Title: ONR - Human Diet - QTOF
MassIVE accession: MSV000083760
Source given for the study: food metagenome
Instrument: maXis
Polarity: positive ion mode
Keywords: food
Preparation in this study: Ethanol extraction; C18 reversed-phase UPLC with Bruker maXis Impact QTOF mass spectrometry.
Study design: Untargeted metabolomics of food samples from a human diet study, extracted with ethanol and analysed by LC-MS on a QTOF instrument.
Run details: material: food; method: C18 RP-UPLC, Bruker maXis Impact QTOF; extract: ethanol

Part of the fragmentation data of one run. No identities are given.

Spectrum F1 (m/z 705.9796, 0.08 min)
582.0248;43 602.0203;229 622.0297;105 644.0132;999
645.0150;128 646.0096;63 665.9732;55 705.9791;337

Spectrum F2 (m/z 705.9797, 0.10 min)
602.0220;253 603.0204;50 622.0306;73 644.0094;999
645.0143;104 705.9752;381

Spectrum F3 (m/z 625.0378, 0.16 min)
477.9894;47 540.0061;116 622.0286;999 623.0316;178

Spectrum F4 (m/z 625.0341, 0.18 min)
477.9903;42 540.0064;119 622.0287;999 623.0312;177

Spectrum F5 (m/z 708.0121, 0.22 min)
89.1075;98 90.9759;103 96.9219;110 106.9501;137
112.8978;83 158.9650;239 174.9381;225 203.0528;999
204.0562;71 206.8951;92 216.9245;482 218.9209;291
219.0283;109 219.0838;135 226.9519;895 230.9367;91
232.8971;912 234.8937;343 235.0564;88 240.9633;188
242.9264;610 248.8731;137 250.8715;76 256.9369;75
258.9007;93 264.8516;78 267.0451;72 322.8813;74
352.8985;107 365.1051;378 368.8664;145 402.8295;71
403.0173;80 410.8545;88 414.8481;77 420.8824;103

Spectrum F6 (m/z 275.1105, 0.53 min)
127.0399;64 146.9757;48 149.0138;58 164.9869;82
176.0814;155 182.9984;56 201.0062;71 249.0994;49
258.1347;50 275.1091;999

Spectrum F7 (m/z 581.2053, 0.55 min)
167.0307;61 275.1104;999 276.1127;105 329.0842;340

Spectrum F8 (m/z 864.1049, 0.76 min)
243.0842;999 244.0864;131 245.0952;51 261.0942;47
366.1112;41 644.0099;144

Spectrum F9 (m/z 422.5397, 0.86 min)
112.9927;133 127.0394;112 131.0024;999 149.0115;310
203.0527;139 365.0985;190

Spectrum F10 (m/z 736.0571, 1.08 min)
115.0350;90 131.0010;89 622.0333;141 644.0101;999
645.0114;128

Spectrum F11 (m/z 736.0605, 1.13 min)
115.0364;69 131.0025;131 149.0119;83 365.1053;41
377.0121;42 622.0258;141 644.0106;999 645.0079;131
646.0151;45

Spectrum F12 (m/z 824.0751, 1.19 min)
203.0525;999 204.0538;41 365.1047;106 644.0114;499
645.0200;65

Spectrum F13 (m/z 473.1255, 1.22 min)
185.0422;106 203.0538;54 311.0708;57 347.0957;999
348.1001;139 473.1229;500

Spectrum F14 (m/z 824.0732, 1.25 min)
203.0535;999 204.0586;59 365.1055;64 644.0074;459
645.0072;189

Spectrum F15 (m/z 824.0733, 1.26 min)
203.0534;999 204.0542;95 221.0630;48 355.0939;82
365.1022;109 644.0137;395 645.0152;63

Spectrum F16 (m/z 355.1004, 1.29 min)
131.0009;54 177.0168;85 185.0417;43 191.0248;43
192.0390;999 193.0471;279 194.0455;46 324.0844;76
355.1002;931

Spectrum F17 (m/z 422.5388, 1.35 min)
98.9760;160 112.9914;180 131.0009;999 134.9928;119
149.0147;197 167.0243;128 355.0994;211 365.1078;140

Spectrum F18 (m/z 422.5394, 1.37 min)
82.9827;139 131.0010;999 149.0112;525 167.0214;258
331.9583;203 365.1050;395

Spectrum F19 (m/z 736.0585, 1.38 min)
115.0361;105 131.0006;93 377.0172;47 622.0255;165
644.0093;999 645.0103;153

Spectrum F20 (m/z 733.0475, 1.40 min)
115.0364;60 131.0034;126 167.0229;44 377.0200;77
622.0278;189 644.0111;999 645.0118;95

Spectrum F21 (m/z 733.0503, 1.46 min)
115.0368;134 131.0012;57 149.0111;71 377.0178;80
622.0229;214 644.0115;999 645.0131;132

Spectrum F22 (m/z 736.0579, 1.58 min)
115.0378;134 131.0015;160 149.0143;62 249.0622;40
377.0132;45 622.0265;150 623.0440;47 644.0087;999
645.0110;157

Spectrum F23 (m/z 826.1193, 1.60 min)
188.0709;366 189.0731;45 203.0526;167 205.0970;149
622.0289;999 623.0334;145 644.0091;81

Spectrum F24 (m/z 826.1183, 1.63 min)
188.0697;328 203.0527;251 205.0969;120 622.0301;999
623.0291;132 644.0185;89

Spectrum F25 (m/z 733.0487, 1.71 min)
115.0387;121 149.0119;56 377.0151;52 622.0305;327
623.0309;49 644.0105;999 645.0119;92

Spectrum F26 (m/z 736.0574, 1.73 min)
115.0369;72 131.0014;75 149.0118;47 377.0143;86
622.0294;193 644.0109;999 645.0144;172

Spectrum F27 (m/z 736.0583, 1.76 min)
115.0372;128 131.0018;150 343.1004;53 377.0144;72
622.0322;179 644.0098;999 645.0173;125

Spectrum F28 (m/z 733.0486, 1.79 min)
115.0380;281 131.0012;196 149.0103;71 167.0227;51
343.1017;70 377.0164;140 622.0279;299 623.0374;51
644.0099;999 645.0140;124

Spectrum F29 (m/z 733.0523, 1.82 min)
115.0366;128 131.0036;104 149.0116;86 377.0182;99
622.0342;225 644.0103;999 645.0164;90

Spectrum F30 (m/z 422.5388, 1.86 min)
112.9933;177 131.0013;999 149.0126;497 167.0224;114
203.0513;105 240.9785;103 351.9619;101

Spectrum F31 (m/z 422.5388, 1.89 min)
98.9745;161 125.9927;83 131.0019;999 149.0131;420
167.0219;113 329.9581;72 393.9695;165 413.9843;81

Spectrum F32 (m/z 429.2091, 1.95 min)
127.0387;107 201.0064;44 203.0532;64 239.0208;72
243.0163;49 371.1664;53 429.2089;999

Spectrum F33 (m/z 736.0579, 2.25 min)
115.0358;111 131.0023;91 377.0179;80 622.0291;231
644.0092;999 645.0115;129

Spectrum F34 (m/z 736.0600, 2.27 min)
115.0373;145 131.0009;105 622.0338;290 644.0104;999
645.0168;175 646.0218;48

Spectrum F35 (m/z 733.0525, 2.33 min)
115.0374;88 131.0015;148 149.0132;55 377.0200;93
602.0229;40 622.0287;368 623.0303;44 644.0089;999
645.0125;92

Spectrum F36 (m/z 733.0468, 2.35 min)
115.0365;152 131.0026;131 149.0117;105 377.0168;115
602.0201;40 622.0334;376 623.0387;59 644.0117;999
645.0135;98

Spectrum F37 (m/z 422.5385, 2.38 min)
82.9814;102 98.9758;108 112.9922;149 131.0013;999
149.0125;227 240.8824;131 331.9485;133

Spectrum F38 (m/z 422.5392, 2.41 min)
98.9736;115 100.9919;160 112.9940;111 116.9788;94
131.0016;999 149.0128;330 167.0229;91 413.9744;97

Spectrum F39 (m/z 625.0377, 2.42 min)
540.0066;111 622.0288;999 623.0317;179

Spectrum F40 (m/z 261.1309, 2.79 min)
98.9767;83 112.9916;102 131.0020;563 133.0065;34
149.0123;238 166.9785;62 167.0231;62 168.9770;55
261.1305;999
